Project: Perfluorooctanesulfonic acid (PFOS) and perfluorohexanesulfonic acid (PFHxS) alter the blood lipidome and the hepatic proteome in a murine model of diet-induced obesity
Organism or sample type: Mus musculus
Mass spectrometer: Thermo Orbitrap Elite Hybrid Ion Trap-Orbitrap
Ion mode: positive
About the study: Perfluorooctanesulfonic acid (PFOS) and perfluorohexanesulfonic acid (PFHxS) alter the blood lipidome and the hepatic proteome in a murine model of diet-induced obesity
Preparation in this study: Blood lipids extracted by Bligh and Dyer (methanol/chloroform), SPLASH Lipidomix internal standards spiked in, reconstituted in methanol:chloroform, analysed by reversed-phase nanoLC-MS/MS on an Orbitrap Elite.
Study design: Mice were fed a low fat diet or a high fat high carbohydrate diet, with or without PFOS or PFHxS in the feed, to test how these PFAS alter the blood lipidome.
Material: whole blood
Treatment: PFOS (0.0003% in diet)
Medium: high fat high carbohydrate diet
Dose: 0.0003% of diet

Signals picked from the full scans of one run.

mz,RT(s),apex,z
950.219,196,8.2e2,-
963.251,198,2.0e4,1
1187.306,199,1.2e4,1
819.209,199,6.7e3,1
1333.344,199,2.2e3,-
595.137,199,2.0e3,-
1337.343,199,1.5e3,1
448.098,199,1.1e3,-
894.229,199,1.1e3,-
654.125,199,1.0e3,1
968.247,201,2.1e3,1
1191.303,201,1.6e3,-
1265.321,201,1.3e3,-
803.179,206,9.2e2,-
981.278,211,1.0e3,-
758.222,213,2.8e3,1
839.175,213,8.3e2,-
1298.362,215,1.2e3,-
906.259,216,9.4e2,1
1077.262,220,1.8e3,-
858.204,220,1.3e3,1
980.277,220,9.2e2,-
1129.316,220,9.0e2,-
430.853,221,9.8e2,-
404.819,221,9.5e2,-
424.897,229,2.3e3,-
560.871,232,1.9e3,-
430.914,233,1.8e3,-
850.251,240,1.0e4,1
495.063,240,9.6e2,-
430.888,242,5.4e3,-
432.885,242,4.8e3,-
428.891,242,3.1e3,-
434.882,242,1.8e3,-
436.890,242,1.7e3,-
454.901,243,1.6e3,-
459.172,243,8.4e2,-
469.106,266,9.5e2,-
544.118,278,8.1e2,-
689.158,283,8.9e2,-
542.120,284,3.5e3,-
539.161,284,2.8e3,-
601.087,286,1.4e3,-
611.184,290,9.4e3,-
540.159,290,1.3e3,-
529.073,293,8.8e2,-
430.888,294,8.5e3,-
432.885,294,5.7e3,-
428.891,294,4.1e3,-
452.870,294,3.1e3,-
454.867,294,2.7e3,-
434.882,294,2.4e3,-
686.199,295,2.0e3,-
614.179,295,8.6e2,-
437.088,295,8.5e2,-
394.082,297,1.6e3,-
538.162,302,9.7e3,-
527.069,302,2.2e3,1
395.080,302,1.4e3,-
687.201,302,1.1e3,-
463.146,303,6.4e3,1
393.083,303,6.4e3,-
449.121,303,8.9e2,-
541.121,306,8.2e3,-
393.297,306,5.4e3,1
684.203,306,5.0e3,1
414.270,306,2.9e3,-
615.139,306,2.4e3,1
613.181,306,2.4e3,-
547.618,306,1.0e3,-
476.199,306,8.1e2,-
543.117,307,2.3e3,-
610.184,311,2.0e4,-
469.081,311,1.0e3,-
537.165,312,1.4e4,-
612.180,314,6.0e3,-
595.137,316,9.9e2,-
1072.307,320,2.5e4,1
1037.270,320,1.6e4,1
855.206,320,1.1e4,1
834.220,320,5.8e3,1
963.251,320,5.7e3,1
1000.287,320,5.3e3,1
1222.344,320,5.2e3,-
1146.325,320,5.0e3,1
924.270,320,4.8e3,1
1295.363,320,4.6e3,1
1260.327,320,3.8e3,1
1185.307,320,3.7e3,1
1077.262,320,3.6e3,1
1077.304,320,3.4e3,1
1259.326,320,2.9e3,-
966.249,320,2.9e3,-
777.233,320,2.9e3,-
799.182,320,2.9e3,-
891.230,320,2.5e3,1
819.209,320,2.5e3,-
1298.363,320,2.2e3,-
1115.286,320,1.6e3,-
801.180,320,1.6e3,-
908.238,320,1.4e3,1
907.260,320,1.4e3,1
437.088,320,1.3e3,2
1055.297,320,1.3e3,-
1005.243,320,1.3e3,1
1004.244,320,1.2e3,-
839.175,320,1.2e3,-
1043.266,320,1.1e3,1
840.175,320,1.1e3,-
1225.300,320,8.8e2,-
629.193,320,8.6e2,-
659.645,320,8.0e2,-
815.214,322,2.4e4,1
998.288,322,7.7e3,-
1111.288,322,4.4e3,1
547.118,322,2.8e3,-
742.195,322,2.0e3,1
1128.315,322,1.5e3,-
548.617,322,1.5e3,-
1130.317,322,1.3e3,1
521.118,322,1.3e3,-
1369.383,322,1.2e3,-
781.187,322,1.2e3,-
982.277,322,1.1e3,-
1054.296,322,1.1e3,-
1086.322,322,1.1e3,-
931.223,322,9.4e2,-
929.225,322,8.7e2,-
704.211,324,8.9e2,-
838.216,326,9.0e2,-
818.211,329,7.0e3,-
965.249,329,4.4e3,-
889.232,329,3.9e3,1
1114.287,329,3.1e3,-
1189.305,329,2.4e3,-
864.266,329,1.9e3,-
820.209,329,1.3e3,-
853.230,329,1.1e3,-
1334.345,329,1.1e3,-
1116.286,329,1.0e3,-
1022.239,329,8.3e2,-
621.136,330,9.4e2,-
1335.344,334,1.0e3,1
802.181,335,9.5e2,-
930.225,335,8.5e2,-
360.032,335,8.3e2,-
893.229,337,9.3e2,-
622.136,340,8.7e2,-
1333.345,340,8.1e2,-
999.289,341,6.5e3,-
1294.363,341,3.7e3,-
1079.261,341,3.3e3,-
1297.363,341,3.2e3,-
436.089,341,2.6e3,2
800.183,341,2.3e3,-
1042.266,341,2.2e3,-
703.214,341,9.3e2,-
1087.323,341,8.9e2,-
1371.382,341,8.8e2,-
1076.305,343,7.4e3,-
1220.344,343,4.9e3,1
1223.344,343,3.7e3,1
547.618,343,2.6e3,-
778.229,343,2.0e3,1
980.278,343,1.8e3,1
1002.286,343,1.8e3,-
865.267,343,1.3e3,-
906.259,343,1.3e3,-
628.195,343,1.3e3,-
1299.361,343,1.2e3,-
856.245,343,1.1e3,-
1056.297,343,9.0e2,-
760.201,343,9.0e2,-
1151.281,343,8.4e2,-
522.113,348,1.2e3,-
815.214,352,1.9e4,1
356.073,352,4.7e3,-
443.141,353,9.4e2,-
454.867,355,1.4e3,-
392.288,360,9.5e2,-
596.132,362,1.2e3,-
624.236,363,1.0e3,1
371.316,365,2.1e3,1
452.870,365,1.8e3,-
441.297,365,1.4e3,-
456.864,365,9.3e2,-
462.147,369,2.4e4,-
850.251,369,1.4e4,-
852.249,369,8.0e3,-
670.174,371,8.6e2,-
550.217,372,1.0e3,-
464.143,377,5.0e3,-
1040.268,378,6.2e3,-
856.207,378,5.2e3,1
964.252,378,3.4e3,1
1111.288,378,3.3e3,-
799.183,378,2.9e3,-
1261.325,378,2.9e3,1
800.183,378,2.5e3,-
1079.264,378,2.4e3,-
